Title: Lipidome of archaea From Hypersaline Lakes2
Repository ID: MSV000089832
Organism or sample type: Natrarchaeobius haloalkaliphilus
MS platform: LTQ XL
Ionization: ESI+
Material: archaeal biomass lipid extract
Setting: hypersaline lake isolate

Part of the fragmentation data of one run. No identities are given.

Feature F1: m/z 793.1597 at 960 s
strong (>30%): 406.393 407.375 408.495 775.776
medium (5-30%): 241.007 326.986 368.457 517.026 552.356 602.403 638.332 671.065 688.310 731.487 756.669 757.541 773.516 774.346

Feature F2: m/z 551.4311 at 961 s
strong (>30%): 133.149 313.295 327.164 357.209
medium (5-30%): 177.170 221.172 265.222 283.265 309.221 314.353 328.252 358.339 463.499 464.439 507.564
weak (<5%): 117.143 161.188 419.510

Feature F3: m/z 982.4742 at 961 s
strong (>30%): 517.135 603.286 689.289 879.228 965.224
medium (5-30%): 345.296 431.153 449.314 535.132 604.330 621.137 690.279 775.164 861.234 880.233 947.360 948.289 966.347

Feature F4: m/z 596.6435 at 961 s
strong (>30%): 577.674 579.477 580.498
medium (5-30%): 576.981 578.748
weak (<5%): 327.352 368.321 385.423

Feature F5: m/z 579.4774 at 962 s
strong (>30%): 133.127 327.254 385.203
medium (5-30%): 177.182 221.161 239.259 265.152 309.253 328.335 339.315 341.238 383.291 386.269 489.486 491.423 492.442 535.325
weak (<5%): 283.327

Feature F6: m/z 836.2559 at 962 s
strong (>30%): 240.934 326.932 345.266 498.981 517.225 552.041 603.268 638.566 783.966 817.614 818.450 819.376
medium (5-30%): 412.777 584.565 670.947 732.402 774.692 834.627

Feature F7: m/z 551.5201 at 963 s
strong (>30%): 177.166 313.314 327.276 357.294
medium (5-30%): 221.228 239.233 265.284 269.322 283.114 309.314 314.279 328.346 358.331 463.529 507.497
weak (<5%): 445.171 464.566 533.099

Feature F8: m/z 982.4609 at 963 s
strong (>30%): 603.206 689.260 879.294 965.331
medium (5-30%): 345.266 431.223 449.221 517.202 535.293 621.261 707.194 775.274 793.178 861.264 880.317 947.219 948.185 966.382

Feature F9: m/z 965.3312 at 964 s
strong (>30%): 517.233 603.264 621.216 689.312 775.254 879.268 947.185
medium (5-30%): 259.179 345.244 431.464 449.114 535.273 707.398 793.377 860.782 861.494 880.153 944.323

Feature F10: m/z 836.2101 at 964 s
strong (>30%): 240.962 327.087 345.149 498.807 552.371 603.140 731.697 756.921
medium (5-30%): 412.842 431.377 466.153 638.413 671.107 783.827 810.332 817.315 818.770 819.574

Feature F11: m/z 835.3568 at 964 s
strong (>30%): 240.969 326.976 345.166 498.991 517.066 552.271 584.701 670.954 688.697 689.400 784.096 816.734 817.684
medium (5-30%): 363.312 431.159 603.253 638.455 724.394

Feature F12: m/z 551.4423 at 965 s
strong (>30%): 133.160 313.319 327.286 357.299
medium (5-30%): 177.121 221.250 265.315 283.299 309.212 314.361 328.380 358.423 463.464 464.520 507.403 508.493
weak (<5%): 239.146 445.279

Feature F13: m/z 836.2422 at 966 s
strong (>30%): 240.912 326.672 327.366 345.104 412.913 499.186 517.127 535.336 552.543 584.979 602.459 638.352 670.980 724.256 740.893 774.937 783.867
medium (5-30%): 799.569

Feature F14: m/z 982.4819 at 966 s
strong (>30%): 517.190 603.248 689.348 879.324 965.296
medium (5-30%): 345.203 431.122 449.298 535.316 604.367 621.257 707.092 775.277 861.162 880.456 947.321 948.240 966.326

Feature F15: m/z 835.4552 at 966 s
strong (>30%): 240.929 259.208 326.963 345.277 517.203 638.295 671.041 774.736 817.613
medium (5-30%): 449.288 499.045 584.931 602.980 731.560 784.535 799.286 810.455 815.686

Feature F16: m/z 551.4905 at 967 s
strong (>30%): 133.089 327.186 357.292
medium (5-30%): 221.126 265.246 283.340 309.322 313.290 314.347 328.260 358.394 463.433 507.559
weak (<5%): 117.152 239.274 445.384 464.537 508.499

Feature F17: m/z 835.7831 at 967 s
strong (>30%): 241.066 326.856 345.258 412.972 431.280 466.252 498.751 552.215 584.242 585.138 670.841 731.278 775.327 784.215 815.769 816.762 818.544
medium (5-30%): 833.651

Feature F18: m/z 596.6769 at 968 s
strong (>30%): 577.583 579.484 580.597
medium (5-30%): 576.961 578.493
weak (<5%): 327.407 385.439

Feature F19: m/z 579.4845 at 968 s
strong (>30%): 133.145 327.256 385.314
medium (5-30%): 177.176 221.121 265.276 283.252 309.187 328.409 339.303 341.201 383.218 386.340 489.504 491.531 533.608 535.323 577.742

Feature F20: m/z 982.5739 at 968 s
strong (>30%): 603.292 689.289 879.330 965.216
medium (5-30%): 345.217 431.215 449.150 517.194 535.235 621.185 690.385 707.253 775.255 861.149 880.397 947.222 948.373 966.301

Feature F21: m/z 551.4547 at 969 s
strong (>30%): 133.154 177.130 313.296 327.309 357.285
medium (5-30%): 221.157 265.277 283.155 309.325 314.364 328.280 358.404 463.473 464.546 507.495 508.560
weak (<5%): 239.270 419.502

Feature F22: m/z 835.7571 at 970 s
strong (>30%): 240.965 327.003 552.246 585.204 784.466 818.616
medium (5-30%): 259.141 345.183 413.013 498.958 517.121 535.280 638.374 645.601 671.062 689.061 757.315 817.606

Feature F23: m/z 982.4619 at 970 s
strong (>30%): 517.231 603.249 689.290 879.291 965.260 966.328
medium (5-30%): 345.187 431.149 449.251 535.183 604.326 621.188 707.205 775.209 861.156 880.418 947.293 948.314

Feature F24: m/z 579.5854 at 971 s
strong (>30%): 133.105 327.303 385.368
medium (5-30%): 177.131 221.236 265.306 283.205 297.293 309.335 328.307 339.257 341.334 383.244 384.670 489.514 491.513 535.459 577.658

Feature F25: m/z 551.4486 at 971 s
strong (>30%): 133.121 177.102 313.276 327.238 357.271
medium (5-30%): 117.133 221.196 265.222 269.282 283.254 309.321 328.237 358.434 463.501 507.501
weak (<5%): 239.259 445.225 508.515

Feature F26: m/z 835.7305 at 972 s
strong (>30%): 241.019 259.172 327.029 345.282 363.214 412.780 450.228 466.459 517.171 552.282 638.215 756.874 784.092 817.572 833.757
medium (5-30%): 431.292 498.810 775.038

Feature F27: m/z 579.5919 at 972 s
strong (>30%): 133.135 327.342 385.343
medium (5-30%): 177.221 221.194 239.230 265.197 283.320 309.199 328.264 339.300 341.366 383.327 386.426 491.513 533.581 535.443 577.615

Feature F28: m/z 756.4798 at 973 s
strong (>30%): 594.649
medium (5-30%): 595.700 721.552 738.727 739.490 740.530
weak (<5%): 576.670 592.497 593.650 722.505 736.719 737.663 753.677

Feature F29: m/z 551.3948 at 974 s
strong (>30%): 133.170 313.214 327.280 357.214
medium (5-30%): 117.085 221.134 239.261 265.221 283.316 309.282 314.250 328.269 358.307 463.407 507.537
weak (<5%): 401.217 508.614 531.442

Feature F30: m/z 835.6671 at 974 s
strong (>30%): 240.876 326.866 345.346 380.310 431.145 499.128 552.123 638.279 688.827 724.532 740.945 784.117 799.518 816.155 817.292 818.496
medium (5-30%): 810.425 833.632

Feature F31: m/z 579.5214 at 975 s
strong (>30%): 133.053 327.314 385.319
medium (5-30%): 177.174 221.273 239.178 265.282 297.232 309.202 328.352 339.316 341.347 383.360 386.391 489.444 491.459 535.455 577.572

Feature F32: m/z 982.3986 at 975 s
strong (>30%): 689.184 879.168 965.274
medium (5-30%): 345.160 431.283 449.102 517.251 535.254 603.133 621.256 707.247 775.271 776.406 861.318 945.631 947.274 948.152 966.365

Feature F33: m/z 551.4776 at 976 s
strong (>30%): 133.088 313.311 327.290 357.278
medium (5-30%): 177.160 221.170 265.192 269.274 283.325 309.282 328.382 358.402 463.498 464.501 507.474
weak (<5%): 239.257 419.500 508.486

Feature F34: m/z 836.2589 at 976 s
strong (>30%): 240.845 327.025 345.187 363.028 413.129 431.174 552.339 638.275 774.939 784.062 817.533 818.604
medium (5-30%): 517.388 584.766 645.802 724.356 799.323 816.587

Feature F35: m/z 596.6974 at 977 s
strong (>30%): 577.586 579.492 580.591
medium (5-30%): 576.924 578.516
weak (<5%): 327.254

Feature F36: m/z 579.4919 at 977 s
strong (>30%): 133.050 327.290 385.400
medium (5-30%): 177.143 221.241 265.166 283.327 297.333 309.258 328.260 339.317 341.394 383.308 384.784 386.337 489.588 491.466 535.456

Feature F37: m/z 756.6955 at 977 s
strong (>30%): 594.546 595.602 739.512
medium (5-30%): 576.676 592.658 721.454 722.592 736.664 737.684 738.773 740.432
weak (<5%): 368.415 369.400 577.724

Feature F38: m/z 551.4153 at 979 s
strong (>30%): 313.354 327.295 357.281
medium (5-30%): 177.212 221.133 239.244 265.235 269.285 283.307 309.314 328.404 358.297 463.482 464.496 507.461
weak (<5%): 270.294 445.116 508.412

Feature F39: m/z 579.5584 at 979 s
strong (>30%): 133.070 327.296 385.309
medium (5-30%): 177.108 221.213 239.139 265.217 283.313 297.285 309.288 328.282 339.281 341.319 383.329 386.413 491.491 535.493 577.741

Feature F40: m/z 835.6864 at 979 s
strong (>30%): 240.898 326.954 368.455 499.017 552.267 602.751 638.336 645.898 731.441 799.558 816.504 817.508 818.275 833.684
medium (5-30%): 535.359 563.793 671.223 724.337

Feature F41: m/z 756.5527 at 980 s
strong (>30%): 594.580 738.765 739.493
medium (5-30%): 576.622 592.612 595.608 721.502 722.488 736.663 737.713 740.532 753.758
weak (<5%): 368.440 574.614

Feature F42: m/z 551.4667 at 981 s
strong (>30%): 313.273 327.250 357.288
medium (5-30%): 177.157 221.148 265.258 269.303 283.236 309.273 314.269 328.266 358.371 463.499 464.409 507.491 508.462
weak (<5%): 239.267 419.451

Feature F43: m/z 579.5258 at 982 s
strong (>30%): 327.226 341.217 385.260
medium (5-30%): 133.153 177.224 221.199 239.204 265.280 297.296 309.267 328.181 339.318 342.288 383.321 386.324 489.411 491.537 535.539

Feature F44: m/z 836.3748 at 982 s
strong (>30%): 240.941 327.135 345.269 431.205 552.111 563.710 584.755 638.303 645.894 689.065 774.691 783.894 799.654 801.231 816.918 817.766 818.769 819.671

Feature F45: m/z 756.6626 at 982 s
strong (>30%): 594.713 738.841 739.627
medium (5-30%): 574.605 576.649 592.593 593.791 595.775 721.451 722.491 736.674 737.625 740.624
weak (<5%): 575.671 577.698 753.833

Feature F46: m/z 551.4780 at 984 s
strong (>30%): 313.263 327.198 357.257
medium (5-30%): 177.167 221.178 265.289 269.291 283.292 309.303 314.278 328.217 358.286 463.509 464.461 507.564
weak (<5%): 239.235 419.403 508.564

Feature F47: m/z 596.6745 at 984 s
strong (>30%): 577.622 579.547 580.486
medium (5-30%): 576.849 578.845
weak (<5%): 327.282 385.258

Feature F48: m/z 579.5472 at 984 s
strong (>30%): 133.163 327.204 385.206
medium (5-30%): 177.196 221.147 239.278 265.198 309.280 328.310 341.265 383.324 386.343 491.566 535.575
weak (<5%): 283.238 342.358 492.523 577.622

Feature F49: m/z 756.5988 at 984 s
strong (>30%): 592.562 594.631 721.453 736.653 737.659 738.736 739.533
medium (5-30%): 574.657 575.644 576.722 593.650 595.623 722.476 740.455
weak (<5%): 370.446 577.738 753.793 754.718

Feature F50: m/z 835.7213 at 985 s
strong (>30%): 240.747 326.679 368.390 412.844 448.547 498.806 517.337 552.414 584.763 638.492 688.623 784.064 799.476 815.761 816.695 817.455 833.650
medium (5-30%): 800.868

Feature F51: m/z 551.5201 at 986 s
strong (>30%): 133.138 177.146 313.319 327.353 357.250
medium (5-30%): 221.184 239.152 265.329 283.218 309.251 314.317 328.297 358.357 463.428 464.451 507.453 508.548
weak (<5%): 533.005

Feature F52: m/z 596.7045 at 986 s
strong (>30%): 579.433 580.537
medium (5-30%): 576.831 577.588
weak (<5%): 327.290 385.246

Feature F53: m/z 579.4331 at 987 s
strong (>30%): 327.257 385.277
medium (5-30%): 177.172 221.177 265.234 283.272 297.302 309.347 328.295 339.383 341.213 342.377 383.266 386.390 491.482 492.508 535.391
weak (<5%): 239.289

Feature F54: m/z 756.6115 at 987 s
strong (>30%): 592.596 593.745 594.669 721.487 736.644 737.673 738.795 739.569
medium (5-30%): 574.700 575.639 576.647 595.712 722.534 740.447 753.756
weak (<5%): 369.415 577.749 754.777

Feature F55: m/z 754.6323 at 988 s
strong (>30%): 368.426 369.417 592.495 736.636 737.730
medium (5-30%): 574.629 575.688 593.664 752.747
weak (<5%): 734.970 751.835

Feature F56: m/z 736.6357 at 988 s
strong (>30%): 556.601
medium (5-30%): 557.651 558.674 559.728 574.672 575.757
weak (<5%): 366.452 544.795 717.458

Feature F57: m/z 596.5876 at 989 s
strong (>30%): 579.471 580.565
medium (5-30%): 577.614
weak (<5%): 327.235 385.459 576.881

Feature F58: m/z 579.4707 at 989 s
strong (>30%): 327.322 385.280
medium (5-30%): 239.224 265.237 283.265 297.310 309.303 328.379 339.180 341.332 383.311 386.236 491.415 492.507 535.402
weak (<5%): 253.089 533.640 536.528

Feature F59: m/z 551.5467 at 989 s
strong (>30%): 133.142 313.294 327.216 357.244
medium (5-30%): 177.171 221.099 239.255 265.314 269.256 283.321 309.258 314.353 328.320 358.268 463.472 464.507 507.531
weak (<5%): 419.450

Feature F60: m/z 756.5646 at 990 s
strong (>30%): 592.478 594.631 736.709 737.760 738.696 739.424
medium (5-30%): 574.665 575.747 576.714 593.516 595.672 721.503 722.603 740.412
weak (<5%): 368.449 753.619

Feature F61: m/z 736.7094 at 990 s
strong (>30%): 556.633 557.692 558.684 574.649
medium (5-30%): 575.632
weak (<5%): 544.796 559.636 560.787 576.631

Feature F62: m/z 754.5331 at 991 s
strong (>30%): 592.552 736.657
medium (5-30%): 574.626 575.623 593.551 736.044 737.641 752.706
weak (<5%): 734.870 751.697

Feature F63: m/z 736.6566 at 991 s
strong (>30%): 556.607 574.624
medium (5-30%): 236.251 557.580 558.670
weak (<5%): 544.649 559.771 575.721

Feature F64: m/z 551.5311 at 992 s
strong (>30%): 133.143 313.347 327.236 357.265
medium (5-30%): 221.224 265.251 269.323 283.346 309.247 328.284 358.309 463.375 464.358 507.494
weak (<5%): 117.145 239.134 508.473 531.477

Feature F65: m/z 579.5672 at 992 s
strong (>30%): 133.137 177.103 327.257 341.296 385.410
medium (5-30%): 221.232 239.189 265.201 297.353 309.321 328.295 339.365 383.325 384.792 386.453 491.490 492.542 535.531

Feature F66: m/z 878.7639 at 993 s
strong (>30%): 240.923 326.955 345.095 412.501 466.320 498.712 577.685 603.510 638.363 724.265 842.376 860.586 861.665 876.635
medium (5-30%): 645.712 731.840 757.449 859.561

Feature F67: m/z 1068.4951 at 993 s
strong (>30%): 431.098 517.279 603.317 689.232 775.235 965.276 1051.258
medium (5-30%): 345.129 535.218 604.205 621.229 707.374 861.251 947.284 966.326 1033.277 1034.241 1052.481

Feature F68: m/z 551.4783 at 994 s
strong (>30%): 133.078 177.202 313.310 327.291 357.224
medium (5-30%): 221.274 239.188 265.172 269.333 283.251 309.334 328.347 358.271 463.389 464.395 507.432
weak (<5%): 508.524 549.721

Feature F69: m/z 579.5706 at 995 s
strong (>30%): 133.171 327.322 385.424
medium (5-30%): 177.098 221.156 265.161 283.254 297.297 309.305 328.326 339.334 341.396 383.349 384.768 386.364 491.579 535.459 536.532

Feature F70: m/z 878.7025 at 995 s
strong (>30%): 241.011 326.816 345.315 412.804 431.353 498.877 517.281 535.395 584.807 638.418 645.370 670.768 688.892 731.646 774.776 842.960 859.711 876.827

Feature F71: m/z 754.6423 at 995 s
strong (>30%): 592.563 736.693
medium (5-30%): 574.626 575.621 593.581 737.632
weak (<5%): 734.974 752.794

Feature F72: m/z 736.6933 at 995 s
strong (>30%): 208.226 556.695 574.606
medium (5-30%): 209.241 557.689 558.763 575.637
weak (<5%): 388.453 544.641 559.753

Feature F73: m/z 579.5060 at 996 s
strong (>30%): 327.265 341.295 385.190
medium (5-30%): 177.220 221.153 239.239 265.255 283.280 297.330 309.237 328.300 339.345 342.279 383.392 386.256 491.478 535.403 536.478

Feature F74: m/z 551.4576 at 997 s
strong (>30%): 133.141 177.186 313.304 327.275 357.336
medium (5-30%): 117.135 221.126 265.232 269.253 283.169 309.209 314.350 328.357 358.327 463.509 464.513 507.413
weak (<5%): 531.478
